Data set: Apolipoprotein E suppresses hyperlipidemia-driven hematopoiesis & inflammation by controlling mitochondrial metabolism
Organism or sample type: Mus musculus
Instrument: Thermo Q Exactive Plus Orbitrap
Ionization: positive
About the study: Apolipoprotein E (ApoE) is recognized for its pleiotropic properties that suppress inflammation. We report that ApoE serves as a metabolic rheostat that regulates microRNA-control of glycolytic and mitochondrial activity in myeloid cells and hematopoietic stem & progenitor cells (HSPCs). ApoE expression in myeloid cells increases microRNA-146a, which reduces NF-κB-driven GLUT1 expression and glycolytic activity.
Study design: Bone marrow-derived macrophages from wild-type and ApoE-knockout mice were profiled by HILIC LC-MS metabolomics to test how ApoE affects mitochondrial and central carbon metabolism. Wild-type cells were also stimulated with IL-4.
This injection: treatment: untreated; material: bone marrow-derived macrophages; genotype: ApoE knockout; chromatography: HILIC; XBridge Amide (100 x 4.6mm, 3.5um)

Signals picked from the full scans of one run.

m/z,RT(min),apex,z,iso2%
208.075,4.04,6.4e4,-,-
240.028,4.04,5.5e4,-,-
224.088,4.10,1.1e5,-,-
240.065,4.10,5.6e4,-,-
60.045,4.12,6.2e5,-,-
277.105,4.12,4.5e5,-,-
183.061,4.12,2.4e5,-,-
253.175,4.12,1.9e5,-,-
200.023,4.12,1.5e5,-,-
199.039,4.12,1.4e5,-,-
233.078,4.15,9.2e5,1,-
261.131,4.15,8.0e5,-,-
305.157,4.15,2.9e5,-,-
231.120,4.15,1.7e5,-,-
321.131,4.15,1.7e5,1,-
146.165,4.15,1.7e5,-,-
226.165,4.15,1.5e5,-,-
273.168,4.15,9.8e4,-,-
295.131,4.15,8.9e4,-,-
343.259,4.15,8.2e4,-,-
432.280,4.18,7.2e5,1,-
184.003,4.18,5.3e5,-,-
257.179,4.18,4.9e5,-,-
476.306,4.18,4.9e5,-,-
302.243,4.18,4.5e5,1,-
213.152,4.18,4.1e5,-,-
285.228,4.18,4.0e5,-,-
287.196,4.18,3.8e5,-,-
209.052,4.18,2.9e5,-,-
138.091,4.18,2.7e5,-,-
520.332,4.18,2.5e5,-,-
267.099,4.18,2.4e5,-,-
180.109,4.18,2.1e5,-,-
250.165,4.18,1.9e5,-,-
117.113,4.18,1.4e5,-,-
262.201,4.18,1.4e5,-,-
288.228,4.18,1.3e5,-,-
131.081,4.18,1.2e5,-,-
240.180,4.18,1.2e5,-,-
195.113,4.18,1.1e5,-,-
174.149,4.18,9.8e4,-,-
470.369,4.18,9.6e4,-,-
303.191,4.18,9.2e4,-,-
150.055,4.18,9.1e4,-,-
349.183,4.18,8.4e4,-,-
313.212,4.18,7.7e4,-,-
243.928,4.18,7.5e4,-,-
268.980,4.18,6.8e4,-,-
331.222,4.18,6.7e4,-,-
269.078,4.18,6.7e4,-,-
293.115,4.18,6.6e4,-,-
239.079,4.18,6.3e4,-,-
225.134,4.18,5.8e4,-,-
136.097,4.18,5.7e4,-,-
225.189,4.18,5.6e4,-,-
329.243,4.18,5.5e4,-,-
359.253,4.18,4.9e4,-,-
204.123,4.18,4.6e4,-,-
227.175,4.21,9.4e5,1,-
393.285,4.21,7.3e5,1,-
434.312,4.21,1.9e5,-,-
182.081,4.21,1.7e5,-,-
168.025,4.21,1.4e5,-,-
198.052,4.21,8.9e4,-,-
252.188,4.21,7.6e4,-,-
239.164,4.21,6.9e4,-,-
255.195,4.21,6.2e4,-,-
281.106,4.21,4.4e4,-,-
255.159,4.24,1.4e5,-,-
102.055,4.24,8.6e4,-,-
130.164,4.24,6.5e4,-,-
300.216,4.24,6.4e4,-,-
262.165,4.27,4.4e5,-,-
133.086,4.27,3.9e5,-,-
260.186,4.27,2.9e5,-,-
274.165,4.27,2.0e5,-,-
209.138,4.27,2.0e5,-,-
177.112,4.27,1.6e5,-,-
278.105,4.27,1.6e5,-,-
84.057,4.27,1.2e5,-,-
245.175,4.27,1.0e5,-,-
257.138,4.27,8.2e4,-,-
182.139,4.27,7.9e4,-,-
283.130,4.27,7.7e4,-,-
340.233,4.27,7.7e4,-,-
521.336,4.27,7.0e4,-,-
304.061,4.27,6.9e4,-,-
269.211,4.27,6.3e4,-,-
146.060,4.27,6.0e4,-,-
84.081,4.27,5.9e4,-,-
269.174,4.27,5.8e4,-,-
318.227,4.27,5.4e4,-,-
139.112,4.27,5.2e4,-,-
123.051,4.27,5.0e4,-,-
237.148,4.27,4.7e4,-,-
200.145,4.29,7.7e5,1,-
258.198,4.29,6.7e5,-,-
246.170,4.29,5.7e5,-,-
340.259,4.29,4.9e5,1,-
283.175,4.29,4.7e5,-,-
229.143,4.29,4.1e5,-,-
226.180,4.29,3.9e5,-,-
266.105,4.29,3.2e5,-,-
230.175,4.29,3.1e5,-,-
206.139,4.29,2.6e5,-,-
272.185,4.29,2.5e5,-,-
211.133,4.29,2.4e5,-,-
453.343,4.29,2.3e5,-,-
169.126,4.29,2.3e5,-,-
389.257,4.29,2.0e5,-,-
175.108,4.29,2.0e5,-,-
243.159,4.29,1.8e5,-,-
199.149,4.29,1.7e5,-,-
128.071,4.29,1.7e5,-,-
257.202,4.29,1.7e5,-,-
290.159,4.29,1.5e5,-,-
564.358,4.29,1.2e5,-,-
241.179,4.29,1.2e5,-,-
324.158,4.29,1.2e5,-,-
276.144,4.29,1.1e5,-,-
393.158,4.29,1.1e5,-,-
195.113,4.29,1.1e5,-,-
276.180,4.29,9.6e4,-,-
288.253,4.29,8.2e4,-,-
259.190,4.29,8.2e4,-,-
217.172,4.29,7.9e4,-,-
190.107,4.29,7.2e4,-,-
285.206,4.29,7.1e4,-,-
230.139,4.29,6.9e4,-,-
162.112,4.29,6.7e4,-,-
208.118,4.29,6.4e4,-,-
167.107,4.29,6.1e4,-,-
357.285,4.29,6.0e4,-,-
193.122,4.29,5.9e4,-,-
115.070,4.29,5.2e4,-,-
188.128,4.29,4.8e4,-,-
269.115,4.29,4.8e4,-,-
134.081,4.29,4.7e4,-,-
294.100,4.29,4.6e4,-,-
124.052,4.29,4.2e4,-,-
159.113,4.32,3.0e5,-,-
288.180,4.32,1.9e5,-,-
190.957,4.32,1.2e5,-,-
115.087,4.32,9.6e4,-,-
125.082,4.32,9.3e4,-,-
90.091,4.32,7.7e4,-,-
316.196,4.32,7.6e4,-,-
608.384,4.32,7.1e4,-,-
139.050,4.32,6.5e4,-,-
158.117,4.32,6.4e4,-,-
228.232,4.32,6.3e4,-,-
179.107,4.32,5.6e4,-,-
332.206,4.32,5.3e4,-,-
227.164,4.35,1.8e5,-,-
158.154,4.35,1.6e5,-,-
127.087,4.35,7.7e4,-,-
86.060,4.35,6.2e4,-,-
75.055,4.35,5.0e4,-,-
262.128,4.35,4.6e4,-,-
170.129,4.38,2.6e5,-,-
106.086,4.38,1.5e5,-,-
100.076,4.38,1.5e5,-,-
302.196,4.38,1.1e5,-,-
195.132,4.38,9.3e4,-,-
60.064,4.38,8.9e4,-,-
308.116,4.38,8.7e4,-,-
201.975,4.38,8.6e4,-,-
271.154,4.38,8.6e4,-,-
284.954,4.38,8.4e4,-,-
201.134,4.38,8.0e4,-,-
248.095,4.38,7.3e4,-,-
268.212,4.38,7.3e4,-,-
226.033,4.38,6.9e4,-,-
102.091,4.38,6.8e4,-,-
258.170,4.38,6.6e4,-,-
276.217,4.38,5.7e4,-,-
220.118,4.38,5.2e4,-,-
261.189,4.38,4.6e4,-,-
254.160,4.38,4.5e4,-,-
186.058,4.41,9.4e5,1,-
131.118,4.41,4.5e5,-,-
232.154,4.41,4.5e5,1,-
337.142,4.41,4.3e5,1,-
130.086,4.41,4.1e5,-,-
208.918,4.41,3.2e5,-,-
143.081,4.41,3.2e5,-,-
309.869,4.41,2.9e5,-,-
243.134,4.41,2.8e5,-,-
136.062,4.41,2.6e5,-,-
173.128,4.41,2.6e5,-,-
310.131,4.41,2.5e5,-,-
148.993,4.41,2.2e5,-,-
150.112,4.41,1.7e5,-,-
282.191,4.41,1.5e5,-,-
326.217,4.41,1.5e5,-,-
387.180,4.41,1.3e5,-,-
364.142,4.41,1.3e5,-,-
426.795,4.41,1.2e5,-,-
238.165,4.41,1.2e5,-,-
370.243,4.41,1.2e5,-,-
174.112,4.41,1.1e5,-,-
298.186,4.41,1.1e5,-,-
304.175,4.41,1.1e5,-,-
146.081,4.41,1.1e5,-,-
100.112,4.41,1.1e5,-,-
166.086,4.41,1.0e5,-,-
394.847,4.41,1.0e5,-,-
327.201,4.41,9.8e4,-,-
222.149,4.41,9.5e4,-,-
268.103,4.41,9.2e4,-,-
248.170,4.41,9.0e4,-,-
422.195,4.41,8.7e4,-,-
395.195,4.41,8.2e4,-,-
381.168,4.41,8.1e4,-,-
243.002,4.41,8.0e4,-,-
148.097,4.41,7.5e4,-,-
279.093,4.41,7.5e4,-,-
247.173,4.41,7.3e4,-,-
80.049,4.41,6.6e4,-,-
233.915,4.41,6.4e4,-,-
304.211,4.41,6.4e4,-,-
231.159,4.41,6.4e4,-,-
227.128,4.41,6.1e4,-,-
297.146,4.41,6.0e4,-,-
123.092,4.41,5.9e4,-,-
125.939,4.41,5.8e4,-,-
300.092,4.41,5.6e4,-,-
226.107,4.41,5.5e4,-,-
176.070,4.41,5.4e4,-,-
213.112,4.41,5.2e4,-,-
187.057,4.41,5.2e4,-,-
248.185,4.41,5.1e4,-,-
310.222,4.41,5.0e4,-,-
536.165,4.41,4.9e4,-,-
148.087,4.41,4.5e4,-,-
231.178,4.41,4.2e4,-,-
236.164,4.41,3.8e4,-,-
124.087,4.43,1.0e6,1,-
224.892,4.43,5.0e5,-,-
104.071,4.43,2.6e5,-,-
86.096,4.43,2.3e5,-,-
89.060,4.43,2.2e5,-,-
72.081,4.43,1.8e5,-,-
125.071,4.43,1.5e5,-,-
248.149,4.43,1.4e5,-,-
199.108,4.43,1.2e5,-,-
341.817,4.43,1.2e5,-,-
88.076,4.43,1.1e5,-,-
129.102,4.43,1.1e5,-,-
155.106,4.43,1.1e5,-,-
312.155,4.43,1.0e5,-,-
173.117,4.43,1.0e5,-,-
280.121,4.43,9.3e4,-,-
202.107,4.43,9.3e4,-,-
192.944,4.43,8.0e4,-,-
375.098,4.43,7.4e4,-,-
195.137,4.43,7.4e4,-,-
142.086,4.43,6.8e4,-,-
204.159,4.43,6.8e4,-,-
327.841,4.43,6.2e4,-,-
239.164,4.43,6.2e4,-,-
224.095,4.43,5.9e4,-,-
244.154,4.43,5.8e4,-,-
187.133,4.43,5.7e4,-,-
232.118,4.43,5.6e4,-,-
273.144,4.43,4.5e4,-,-
74.096,4.46,6.4e5,-,-
228.196,4.46,1.9e5,-,-
141.913,4.46,1.9e5,-,-
184.181,4.46,1.4e5,-,-
164.967,4.46,1.3e5,-,-
126.077,4.46,1.1e5,-,-
158.081,4.46,1.0e5,-,-
194.117,4.46,1.0e5,-,-
126.055,4.46,8.5e4,-,-
213.148,4.46,8.4e4,-,-
296.116,4.46,7.4e4,-,-
98.071,4.46,6.8e4,-,-
188.092,4.46,6.5e4,-,-
445.246,4.46,5.7e4,-,-
292.175,4.46,5.5e4,-,-
170.117,4.46,4.9e4,-,-
244.118,4.46,4.8e4,-,-
263.168,4.46,4.6e4,-,-
88.112,4.46,3.8e4,-,-
215.128,4.49,4.7e5,1,-
207.159,4.49,4.6e5,1,-
189.052,4.49,4.5e5,-,-
404.206,4.49,4.3e5,1,-
240.866,4.49,3.1e5,-,-
274.201,4.49,2.7e5,1,-
325.843,4.49,2.7e5,-,-
97.076,4.49,1.7e5,-,-
410.821,4.49,1.6e5,-,-
293.896,4.49,1.5e5,-,-
185.117,4.49,1.3e5,-,-
316.211,4.49,1.2e5,-,-
188.957,4.49,1.1e5,-,-
234.133,4.49,1.1e5,-,-
110.071,4.49,1.0e5,-,-
199.180,4.49,9.8e4,-,-
111.092,4.49,9.7e4,-,-
290.196,4.49,9.6e4,-,-
183.102,4.49,8.9e4,-,-
511.772,4.49,8.2e4,-,-
226.890,4.49,7.5e4,-,-
495.798,4.49,7.0e4,-,-
235.913,4.49,7.0e4,-,-
166.097,4.49,6.6e4,-,-
144.102,4.49,6.4e4,-,-
399.250,4.49,6.1e4,-,-
255.063,4.49,6.1e4,-,-
137.096,4.49,6.0e4,-,-
87.055,4.49,6.0e4,-,-
245.138,4.49,5.9e4,-,-
223.169,4.49,5.5e4,-,-
246.134,4.49,5.5e4,-,-
199.096,4.49,5.4e4,-,-
314.171,4.49,5.2e4,-,-
141.055,4.49,4.9e4,-,-
243.123,4.49,4.8e4,-,-
336.109,4.49,4.8e4,-,-
73.076,4.49,4.8e4,-,-
438.379,4.49,4.1e4,-,-
146.980,4.52,9.8e5,-,-
247.166,4.52,7.9e5,-,-
172.097,4.52,4.6e5,1,-
116.107,4.52,1.4e5,-,-
260.149,4.52,1.3e5,-,-
260.160,4.52,9.8e4,-,-
172.133,4.52,9.8e4,-,-
111.066,4.52,8.8e4,-,-
195.132,4.52,7.4e4,-,-
293.105,4.52,6.4e4,-,-
218.175,4.52,6.2e4,-,-
267.157,4.52,5.3e4,-,-
135.066,4.52,5.1e4,-,-
228.159,4.52,4.6e4,-,-
271.190,4.52,4.4e4,-,-
69.045,4.55,1.5e5,-,-
170.081,4.55,1.5e5,-,-
113.107,4.55,1.2e5,-,-
112.062,4.55,8.1e4,-,-
275.094,4.55,7.7e4,-,-
96.056,4.55,7.0e4,-,-
82.042,4.55,4.8e4,-,-
126.066,4.55,4.6e4,-,-
212.128,4.55,4.0e4,-,-
147.055,4.55,3.6e4,-,-
123.941,4.58,8.0e5,-,-
107.967,4.58,2.6e5,-,-
155.070,4.58,1.9e5,-,-
189.058,4.58,1.3e5,-,-
96.044,4.58,4.7e4,-,-
91.058,4.58,4.6e4,-,-
209.103,4.58,4.2e4,-,-
218.139,4.61,3.9e5,1,-
201.112,4.61,3.8e5,-,-
242.864,4.61,8.1e4,-,-
207.124,4.61,6.7e4,-,-
197.094,4.61,5.8e4,-,-
113.071,4.61,5.2e4,-,-
200.091,4.61,3.9e4,-,-
184.097,4.61,3.9e4,-,-
162.009,4.66,7.0e4,-,-
324.147,4.66,4.3e4,-,-
267.145,4.69,1.5e5,-,-
239.068,4.69,1.4e5,-,-
84.057,4.69,1.3e5,-,-
296.043,4.69,1.0e5,-,-
221.017,4.69,7.5e4,-,-
200.164,4.69,5.8e4,-,-
298.042,4.69,4.4e4,-,-
358.367,4.69,3.9e4,-,-
284.206,4.69,3.8e4,-,-
280.175,4.69,3.7e4,-,-
351.158,4.72,2.4e5,1,-
346.331,4.72,2.3e5,1,-
253.084,4.72,1.7e5,-,-
259.165,4.72,1.6e5,-,-
210.052,4.72,1.2e5,-,-
237.110,4.72,1.1e5,-,-
420.056,4.72,1.1e5,-,-
301.187,4.72,1.0e5,-,-
223.094,4.72,8.6e4,-,-
111.055,4.72,8.1e4,-,-
440.993,4.72,7.1e4,-,-
374.362,4.72,6.1e4,-,-
267.156,4.72,4.2e4,-,-
444.331,4.72,3.4e4,-,-
435.315,4.72,3.1e4,-,-
173.078,4.75,9.5e5,-,-
273.181,4.75,3.2e5,1,-
418.058,4.75,2.0e5,-,-
282.146,4.75,8.3e4,-,-
238.043,4.75,6.9e4,-,-
279.156,4.75,5.4e4,-,-
446.236,4.75,5.4e4,-,-
317.170,4.75,5.3e4,-,-
317.207,4.75,3.9e4,-,-
